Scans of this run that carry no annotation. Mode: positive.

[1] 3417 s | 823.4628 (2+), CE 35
mass_to_charge = [805.6080, 808.0433, 773.3801, 607.3047, 951.6381, 674.5545, 781.4809, 1039.7261, 942.7859, 757.6462]
height = [100, 99, 93, 71, 63, 63, 61, 56, 55, 46]

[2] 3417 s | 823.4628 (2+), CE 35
mass_to_charge = [1039.5486, 607.2171, 709.4351, 508.1599, 757.8685, 908.5818, 1189.5115, 1138.6930, 670.8642, 360.2075]
height = [100, 56, 27, 24, 18, 17, 15, 9, 9, 7]

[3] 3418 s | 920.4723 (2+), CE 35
mass_to_charge = [1280.5819, 1034.5040, 806.3946, 1351.6644, 1105.5032, 1278.5343, 735.3734, 1349.5759, 837.9545, 1595.8689]
height = [100, 96, 59, 59, 40, 40, 36, 34, 34, 34]

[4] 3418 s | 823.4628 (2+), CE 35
mass_to_charge = [1039.6118, 607.2800, 1040.6333, 758.1495, 508.2265, 608.3579, 709.3493, 908.5300, 1138.5580, 457.4029]
height = [100, 94, 73, 32, 29, 26, 18, 17, 10, 7]

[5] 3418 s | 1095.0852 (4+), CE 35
mass_to_charge = [1995.4011, 1979.1125, 1980.6067, 1940.0294, 1965.0514, 1935.4442, 1930.5287, 1947.7020, 1977.1085, 1887.9598]
height = [100, 19, 16, 13, 11, 5, 4, 3, 3, 3]

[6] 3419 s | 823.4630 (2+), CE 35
mass_to_charge = [1023.6733, 1073.3184, 902.2034, 944.1668, 1104.9742, 792.7217, 762.9782, 881.8593, 880.9260, 861.3177]
height = [100, 59, 55, 47, 44, 41, 33, 30, 29, 27]

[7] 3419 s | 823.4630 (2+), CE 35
mass_to_charge = [1039.5823, 607.3524, 757.7974, 508.1384, 908.6079, 1138.6685, 1189.4434, 1021.5884, 583.5350, 1040.7283]
height = [100, 72, 18, 15, 15, 13, 7, 5, 4, 4]

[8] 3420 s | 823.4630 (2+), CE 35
mass_to_charge = [1039.6288, 607.2372, 1040.6006, 758.0361, 608.2995, 508.2427, 908.5803, 1189.4633, 709.5421, 1138.5288]
height = [100, 78, 43, 25, 17, 15, 14, 7, 7, 7]

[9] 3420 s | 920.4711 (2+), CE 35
mass_to_charge = [806.5267, 1034.4077, 1280.5636, 1351.6838, 887.3539, 560.4083, 876.5408, 1278.4956, 1595.8778, 834.1519]
height = [100, 85, 78, 51, 42, 41, 36, 23, 23, 23]

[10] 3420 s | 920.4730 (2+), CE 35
mass_to_charge = [1280.6842, 1034.4617, 1351.4703, 806.3114, 1105.4779, 1837.3748, 1595.8680, 953.4937, 1522.5043, 560.4543]
height = [100, 93, 80, 62, 50, 44, 40, 38, 35, 27]

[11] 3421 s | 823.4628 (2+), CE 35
mass_to_charge = [1039.5978, 607.2772, 1040.7227, 757.8704, 608.3090, 508.2454, 908.5546, 758.5660, 1138.6459, 709.4450]
height = [100, 76, 39, 20, 18, 15, 10, 8, 8, 7]

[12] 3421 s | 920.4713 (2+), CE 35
mass_to_charge = [1280.7208, 1034.5842, 806.4273, 1351.5242, 887.4918, 560.3013, 953.5089, 1522.8392, 1595.9352, 876.6216]
height = [100, 64, 55, 55, 41, 34, 30, 28, 23, 23]

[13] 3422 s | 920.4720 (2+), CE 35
mass_to_charge = [876.6606, 833.6097, 1840.5604, 1785.3107, 861.7756, 838.1003, 875.5008, 469.4060, 1829.1757, 762.6158]
height = [100, 90, 51, 44, 34, 29, 23, 20, 20, 18]

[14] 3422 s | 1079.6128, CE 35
mass_to_charge = [905.6606, 1003.7786, 863.6414, 852.4210, 831.5195, 1061.3599, 899.3125, 1036.8053, 561.8616, 902.5486]
height = [100, 45, 40, 38, 38, 35, 31, 31, 28, 28]

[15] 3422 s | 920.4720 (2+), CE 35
mass_to_charge = [1281.6166, 1034.5289, 806.4058, 1280.6532, 1352.6410, 560.2745, 1035.5654, 887.4655, 1279.9302, 1351.7438]
height = [100, 73, 65, 62, 58, 58, 55, 48, 47, 47]

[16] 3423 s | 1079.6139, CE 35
mass_to_charge = [905.5529, 740.6350, 491.3254, 1065.7134, 776.6613, 545.6185, 972.9231, 848.7568, 624.2090, 723.4142]
height = [100, 97, 81, 56, 52, 47, 28, 28, 12, 8]

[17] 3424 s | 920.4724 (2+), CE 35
mass_to_charge = [1280.4376, 1034.6016, 806.3478, 1351.6470, 560.3954, 876.6136, 887.3777, 875.5662, 953.4149, 838.0306]
height = [100, 84, 57, 53, 53, 47, 43, 42, 39, 34]

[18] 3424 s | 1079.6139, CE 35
mass_to_charge = [851.7883, 984.7086, 536.3978, 906.6443, 1001.1039, 519.3962, 627.6890, 903.6919, 1052.5950, 1050.1613]
height = [100, 100, 74, 68, 64, 63, 61, 59, 56, 54]

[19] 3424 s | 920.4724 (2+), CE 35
mass_to_charge = [1281.5233, 1352.6315, 1035.5933, 1280.5333, 1034.4941, 560.3288, 806.3458, 807.4843, 887.5344, 954.3824]
height = [100, 59, 50, 43, 43, 42, 41, 33, 26, 25]

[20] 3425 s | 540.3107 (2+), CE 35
mass_to_charge = [607.3420, 473.3402, 508.2054, 572.3296, 948.2745, 671.4197, 474.5551, 522.3423, 930.6946, 409.2115]
height = [100, 55, 17, 12, 3, 2, 1, 1, 1, 1]

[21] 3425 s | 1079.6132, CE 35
mass_to_charge = [905.3884, 948.5338, 1029.5935, 1061.6396, 1013.6907, 721.6749, 634.0857, 567.1302, 939.1079, 1034.4067]
height = [100, 79, 55, 53, 43, 32, 23, 22, 22, 21]

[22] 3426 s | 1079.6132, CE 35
mass_to_charge = [1027.8016, 1063.6892, 976.0721, 763.3169, 949.7797, 1065.5095, 906.5090, 360.1599, 809.9000, 956.7106]
height = [100, 97, 90, 66, 61, 54, 53, 44, 43, 36]

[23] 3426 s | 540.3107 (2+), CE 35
mass_to_charge = [607.2712, 473.3404, 508.1656, 572.3804, 948.3408, 671.3699, 408.9637, 455.2972, 522.0401]
height = [100, 56, 16, 12, 4, 2, 1, 1, 1]

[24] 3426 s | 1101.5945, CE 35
mass_to_charge = [988.6212, 1057.6625, 1083.7419, 889.6768, 944.6227, 942.5903, 970.6484, 972.5822, 601.4868, 841.6826]
height = [100, 50, 22, 14, 13, 8, 8, 5, 4, 4]

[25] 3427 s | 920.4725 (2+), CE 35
mass_to_charge = [1281.6432, 1034.4669, 1352.6388, 1280.7289, 806.3657, 560.3328, 1035.6187, 1351.6263, 1596.6786, 887.4310]
height = [100, 65, 58, 56, 51, 50, 44, 41, 40, 36]

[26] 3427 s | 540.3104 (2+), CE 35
mass_to_charge = [607.2625, 473.3271, 508.2726, 572.4277, 948.4260, 671.2382, 409.1948, 579.3220, 522.3363]
height = [100, 54, 18, 11, 4, 2, 2, 1, 1]

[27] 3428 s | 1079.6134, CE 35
mass_to_charge = [993.3245, 949.3711, 1062.3513, 1052.4417, 964.5804, 466.4071, 798.7241, 853.5343, 966.2283, 755.0085]
height = [100, 64, 55, 37, 36, 26, 25, 24, 24, 21]

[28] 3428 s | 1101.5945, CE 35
mass_to_charge = [988.5974, 1057.6611, 1083.6680, 889.6814, 942.6373, 944.5734, 970.6398, 601.5079, 972.7068, 841.5773]
height = [100, 53, 22, 12, 10, 9, 8, 5, 4, 4]

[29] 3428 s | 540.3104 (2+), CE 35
mass_to_charge = [607.2563, 473.3280, 508.2035, 608.2955, 572.3605, 474.3191, 948.1899, 573.4283, 465.7051, 409.1957]
height = [100, 61, 17, 13, 13, 5, 3, 2, 2, 2]

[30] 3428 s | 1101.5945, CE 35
mass_to_charge = [988.6307, 989.6094, 1057.6576, 1058.7438, 1083.6968, 889.6943, 1084.6482, 944.6259, 942.6625, 890.6689]
height = [100, 60, 57, 36, 26, 16, 14, 12, 10, 9]

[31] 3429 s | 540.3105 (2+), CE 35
mass_to_charge = [607.2693, 473.3398, 508.2173, 572.3348, 608.3306, 948.1370, 671.3511, 474.4779, 409.2435, 579.1953]
height = [100, 60, 15, 10, 6, 4, 2, 2, 2, 1]

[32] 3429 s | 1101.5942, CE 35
mass_to_charge = [988.5928, 1057.6616, 1083.6400, 889.5967, 942.6029, 944.5968, 970.6445, 841.6561, 972.7766, 629.4955]
height = [100, 52, 24, 14, 11, 10, 8, 4, 4, 3]

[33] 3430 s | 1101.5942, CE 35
mass_to_charge = [988.6931, 989.6165, 1057.6693, 1058.7863, 1083.6993, 1084.6986, 889.6306, 944.6245, 942.5950, 890.7499]
height = [100, 70, 57, 42, 29, 18, 15, 11, 11, 10]

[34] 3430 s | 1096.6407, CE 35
mass_to_charge = [1008.6354, 1045.2158, 922.8009, 950.7510, 979.8535, 398.3417, 829.3351, 1034.8849, 1069.5557, 1074.9016]
height = [100, 98, 58, 45, 38, 35, 32, 29, 28, 28]

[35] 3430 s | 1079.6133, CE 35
mass_to_charge = [1065.0841, 898.7385, 814.4740, 865.6420, 861.2805, 421.1231, 887.3010, 471.2585, 1053.6558, 661.4999]
height = [100, 75, 62, 47, 45, 41, 40, 34, 31, 26]

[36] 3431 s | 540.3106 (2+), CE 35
mass_to_charge = [607.2531, 473.3449, 508.1782, 608.2537, 572.3806, 474.3394, 948.1013, 573.4530, 409.2768, 509.3434]
height = [100, 64, 20, 14, 11, 7, 4, 3, 2, 2]

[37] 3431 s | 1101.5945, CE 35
mass_to_charge = [988.6216, 989.6453, 1058.7533, 1057.6902, 1084.7241, 1083.7136, 889.6172, 890.7026, 944.6171, 945.7506]
height = [100, 80, 52, 52, 24, 20, 16, 12, 11, 10]

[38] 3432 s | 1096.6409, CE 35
mass_to_charge = [1078.6685, 989.4171, 947.0677, 1079.4156, 828.5903, 995.4684, 1009.6014, 327.0408, 905.3320, 779.6016]
height = [100, 65, 43, 26, 24, 21, 21, 20, 17, 16]

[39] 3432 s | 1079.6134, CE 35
mass_to_charge = [1058.8085, 1049.3795, 1063.7538, 932.8708, 1025.9421, 864.6669, 917.6714, 962.6444, 974.1105, 999.8867]
height = [100, 80, 43, 39, 39, 34, 24, 24, 23, 19]

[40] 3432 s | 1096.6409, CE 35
mass_to_charge = [967.8488, 1069.7114, 943.3458, 1061.5503, 1051.2743, 1002.4904, 1079.4990, 758.6465, 895.4016, 831.7427]
height = [100, 95, 94, 80, 73, 63, 62, 55, 48, 46]

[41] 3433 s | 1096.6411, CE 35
mass_to_charge = [1074.6305, 1013.5005, 928.6195, 331.8458, 996.9498, 583.4638, 901.2052, 983.5953, 1051.6672, 756.5150]
height = [100, 56, 47, 42, 38, 33, 31, 30, 29, 26]

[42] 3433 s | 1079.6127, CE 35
mass_to_charge = [1049.0375, 907.6676, 747.0381, 505.4799, 1002.6985, 571.5757, 1003.8770, 702.2418, 1063.8416, 965.5609]
height = [100, 42, 37, 33, 28, 23, 22, 16, 13, 12]

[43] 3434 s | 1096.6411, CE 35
mass_to_charge = [934.2549, 1041.5125, 1002.6936, 1068.2131, 941.6831, 1076.6367, 888.3765, 951.7767, 1069.1252, 423.2775]
height = [100, 92, 70, 70, 59, 52, 46, 43, 43, 39]

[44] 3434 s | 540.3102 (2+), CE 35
mass_to_charge = [607.2496, 473.3389, 608.3057, 474.3235, 508.1406, 572.4144, 509.2670, 573.3229, 948.1801, 531.5294]
height = [100, 37, 33, 15, 15, 10, 4, 3, 3, 2]

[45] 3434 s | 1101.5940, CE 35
mass_to_charge = [989.6718, 990.6774, 1058.7115, 1059.6368, 1084.6388, 988.8428, 1085.7540, 890.6835, 945.5883, 943.5985]
height = [100, 56, 49, 40, 29, 20, 16, 15, 9, 8]

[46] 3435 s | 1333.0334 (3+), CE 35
mass_to_charge = [1976.3434, 1978.6335, 1962.2960, 1951.5602, 1849.6100, 1977.6600, 1926.5238, 1987.2502, 1940.1625, 1923.4982]
height = [100, 98, 50, 36, 28, 15, 14, 13, 10, 10]

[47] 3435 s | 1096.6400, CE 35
mass_to_charge = [1000.5532, 602.8463, 1038.7961, 568.3248, 956.4830, 945.0995, 451.1307, 1079.6464, 781.3704, 1010.7290]
height = [100, 77, 65, 56, 45, 42, 41, 35, 32, 29]

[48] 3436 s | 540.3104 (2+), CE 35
mass_to_charge = [608.2744, 607.2442, 473.3640, 474.3513, 508.2025, 509.2651, 573.4508, 609.3547, 572.3649, 475.4008]
height = [100, 97, 66, 57, 20, 15, 13, 11, 9, 4]

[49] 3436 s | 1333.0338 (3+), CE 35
mass_to_charge = [1983.0878, 1968.0861, 1891.6569, 1940.2654, 1315.3402, 1935.7758, 1952.4670, 1989.4542, 1898.2195, 1983.8912]
height = [100, 19, 19, 19, 19, 15, 11, 8, 7, 7]

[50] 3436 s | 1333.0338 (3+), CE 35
mass_to_charge = [1988.0668, 1947.4916, 1878.0165, 1902.7433, 1997.1942, 1940.7911, 1963.2616, 1921.6837, 1855.0604, 1914.3793]
height = [100, 78, 66, 51, 39, 25, 24, 18, 15, 14]

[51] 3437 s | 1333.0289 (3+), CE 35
mass_to_charge = [1964.9779, 1942.8617, 1892.0453, 1960.8859, 1921.0065, 1989.9071, 1994.0154, 1906.6930, 1981.2166, 1921.9371]
height = [100, 68, 59, 37, 36, 28, 28, 24, 23, 22]

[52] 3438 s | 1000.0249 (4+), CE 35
mass_to_charge = [1942.1124, 1966.4905, 1957.5374, 1934.3875, 1923.0258, 1978.1526, 1911.4392, 1952.0748, 1915.5179, 1996.3907]
height = [100, 46, 44, 43, 33, 20, 16, 14, 14, 13]

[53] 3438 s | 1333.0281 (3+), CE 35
mass_to_charge = [1981.0145, 1980.1824, 1994.4574, 1940.4670, 1983.0334, 1984.9885, 1897.8156, 1951.3949, 1990.5042, 1423.9551]
height = [100, 58, 52, 50, 47, 46, 42, 41, 20, 20]

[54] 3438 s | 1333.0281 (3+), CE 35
mass_to_charge = [1970.6217, 1969.2751, 1963.0500, 1993.0641, 1984.5442, 1534.5448, 1908.4280, 1973.3961, 1968.4857, 1875.9391]
height = [100, 36, 23, 22, 21, 17, 15, 14, 14, 13]

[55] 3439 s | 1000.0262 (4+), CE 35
mass_to_charge = [1991.1012, 1919.0135, 1962.9877, 1960.8934, 1881.5428, 1905.3043, 1848.4840, 1992.8285, 1973.5641, 1851.7664]
height = [100, 45, 24, 19, 13, 12, 9, 9, 8, 8]

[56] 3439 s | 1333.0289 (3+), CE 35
mass_to_charge = [1998.1527, 1862.0453, 1924.3728, 1864.9036, 1927.2626, 1978.5784, 1304.7273, 1762.0110, 1647.1008, 1932.8912]
height = [100, 41, 38, 38, 25, 24, 18, 9, 9, 9]

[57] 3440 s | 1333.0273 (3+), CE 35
mass_to_charge = [1979.7434, 1963.1877, 1997.9950, 1989.5944, 1898.9581, 1997.1747, 1995.6530, 1846.8046, 1933.9508, 1583.6562]
height = [100, 72, 25, 15, 15, 14, 11, 11, 10, 9]

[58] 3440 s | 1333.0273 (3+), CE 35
mass_to_charge = [1981.0121, 1927.2747, 1984.3718, 1991.7479, 1976.2352, 1976.9449, 1951.8717, 1973.8889, 1913.3749, 1987.3497]
height = [100, 34, 12, 11, 7, 7, 7, 5, 5, 5]

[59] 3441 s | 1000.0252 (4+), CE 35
mass_to_charge = [1972.8748, 1988.8678, 1998.4872, 1946.8885, 1991.4827, 1992.7792, 1982.0837, 1987.9187, 1910.8279, 1908.2494]
height = [100, 91, 48, 34, 33, 17, 16, 15, 14, 13]

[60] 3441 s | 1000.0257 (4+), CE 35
mass_to_charge = [1944.9523, 1898.8479, 1974.4080, 1959.4510, 1897.8109, 1938.5900, 1904.5531, 1991.6194, 1919.6581, 1992.3986]
height = [100, 56, 55, 36, 18, 12, 9, 8, 7, 6]

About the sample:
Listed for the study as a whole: food metagenome, blank sample
MS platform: LTQ-FT (Thermo Fisher Scientific)
This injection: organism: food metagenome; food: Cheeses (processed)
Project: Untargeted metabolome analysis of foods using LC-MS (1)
